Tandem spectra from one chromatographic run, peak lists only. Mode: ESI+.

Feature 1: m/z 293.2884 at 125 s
(95.130, 416)
(108.086, 273)
(110.043, 338)
(123.040, 221)
(130.982, 312)
(136.076, 253)
(137.060, 260)
(139.043, 318)
(142.147, 260)
(156.884, 305)
(158.120, 364)
(159.122, 305)
(160.136, 832)
(161.877, 104)
(184.783, 214)
(207.066, 195)
(216.883, 260)
(233.068, 247)
(237.064, 97)
(237.110, 247)
(256.126, 493)
(261.073, 351)
(272.880, 253)
(273.220, 1000)
(274.223, 182)
(274.942, 214)
(291.084, 442)
(291.196, 312)
(291.227, 266)

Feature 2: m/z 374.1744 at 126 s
(134.042, 982)
(136.969, 982)
(156.077, 636)
(180.115, 745)
(181.046, 745)
(213.076, 1000)
(243.995, 927)
(258.984, 509)
(261.108, 291)
(261.865, 364)
(277.021, 473)
(285.271, 509)
(290.887, 618)
(296.044, 218)
(305.169, 655)
(314.958, 764)
(325.080, 691)
(333.882, 382)
(336.125, 873)
(344.032, 709)
(357.217, 236)
(365.367, 782)

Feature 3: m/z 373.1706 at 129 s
(129.053, 596)
(221.055, 885)
(249.754, 96)
(254.004, 423)
(282.008, 385)
(282.957, 712)
(301.033, 596)
(311.187, 539)
(315.039, 519)
(328.159, 615)
(329.234, 596)
(333.951, 808)
(357.206, 1000)

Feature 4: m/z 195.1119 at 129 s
(107.073, 836)
(111.006, 637)
(111.077, 564)
(138.065, 873)
(151.131, 637)
(152.964, 582)
(167.974, 691)
(169.932, 1000)
(174.891, 109)
(176.035, 946)
(192.976, 745)
(193.048, 691)
(193.084, 491)

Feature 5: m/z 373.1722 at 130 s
(185.179, 68)
(235.025, 541)
(262.854, 365)
(284.201, 68)
(289.044, 757)
(303.073, 162)
(321.949, 1000)
(328.036, 581)
(331.034, 338)
(344.354, 203)
(354.875, 676)
(364.786, 460)

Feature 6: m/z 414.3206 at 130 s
(239.060, 951)
(265.072, 557)
(266.938, 672)
(305.273, 393)
(305.983, 475)
(307.136, 557)
(308.823, 639)
(317.013, 557)
(320.163, 328)
(353.014, 901)
(357.203, 803)
(369.120, 574)
(377.098, 1000)
(377.125, 279)
(386.182, 688)
(408.329, 688)
(411.349, 738)
(412.036, 508)

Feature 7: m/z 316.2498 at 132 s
(109.065, 413)
(123.115, 385)
(124.051, 375)
(133.030, 471)
(135.002, 346)
(149.064, 298)
(153.023, 423)
(163.039, 337)
(170.787, 58)
(182.058, 760)
(183.087, 558)
(184.000, 317)
(194.060, 375)
(195.057, 202)
(198.084, 394)
(209.081, 346)
(220.069, 423)
(222.039, 346)
(224.167, 135)
(227.090, 1000)
(235.093, 385)
(251.086, 337)
(255.061, 356)
(259.988, 394)
(263.943, 96)
(266.081, 308)
(268.074, 490)
(281.103, 750)
(282.102, 298)
(283.159, 461)
(292.856, 48)
(299.119, 606)

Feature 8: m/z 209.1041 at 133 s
(116.966, 891)
(127.112, 800)
(145.104, 673)
(147.958, 727)
(163.945, 654)
(168.977, 746)
(178.140, 1000)
(194.067, 891)
(209.102, 854)

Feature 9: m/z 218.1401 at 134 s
(168.969, 231)
(178.980, 788)
(180.982, 866)
(183.103, 808)
(183.135, 1000)
(186.068, 269)
(186.927, 692)
(194.097, 577)
(196.006, 173)

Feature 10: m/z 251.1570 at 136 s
(95.086, 413)
(104.048, 524)
(120.083, 619)
(121.040, 540)
(133.973, 588)
(151.834, 492)
(165.163, 556)
(178.916, 460)
(184.057, 905)
(185.082, 572)
(203.092, 572)
(212.026, 588)
(217.197, 444)
(223.985, 270)
(233.242, 715)
(249.072, 1000)
(249.104, 333)

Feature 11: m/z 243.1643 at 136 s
(105.034, 235)
(128.952, 206)
(132.077, 152)
(140.907, 113)
(147.006, 235)
(158.950, 152)
(165.997, 201)
(171.982, 172)
(195.024, 245)
(196.168, 137)
(197.127, 1000)
(198.137, 279)
(201.182, 157)
(202.047, 167)
(202.953, 177)
(206.091, 186)
(207.138, 211)
(209.885, 83)
(210.029, 167)
(241.144, 162)
(241.231, 225)

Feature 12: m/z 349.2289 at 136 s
(129.099, 358)
(132.847, 483)
(153.055, 1000)
(154.065, 258)
(168.085, 433)
(182.127, 467)
(185.080, 92)
(185.109, 475)
(187.150, 283)
(196.107, 142)
(207.081, 367)
(210.049, 317)
(211.077, 125)
(212.978, 292)
(213.972, 317)
(218.178, 367)
(225.085, 275)
(239.088, 225)
(242.066, 342)
(259.062, 308)
(260.078, 275)
(266.133, 308)
(269.908, 217)
(271.925, 342)
(275.107, 250)
(281.881, 300)
(289.018, 325)
(294.111, 150)
(303.105, 158)
(306.938, 258)
(307.273, 375)
(321.821, 42)
(326.960, 375)
(326.996, 358)
(333.160, 317)

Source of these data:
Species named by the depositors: Homo sapiens
Acquired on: maXis
Study: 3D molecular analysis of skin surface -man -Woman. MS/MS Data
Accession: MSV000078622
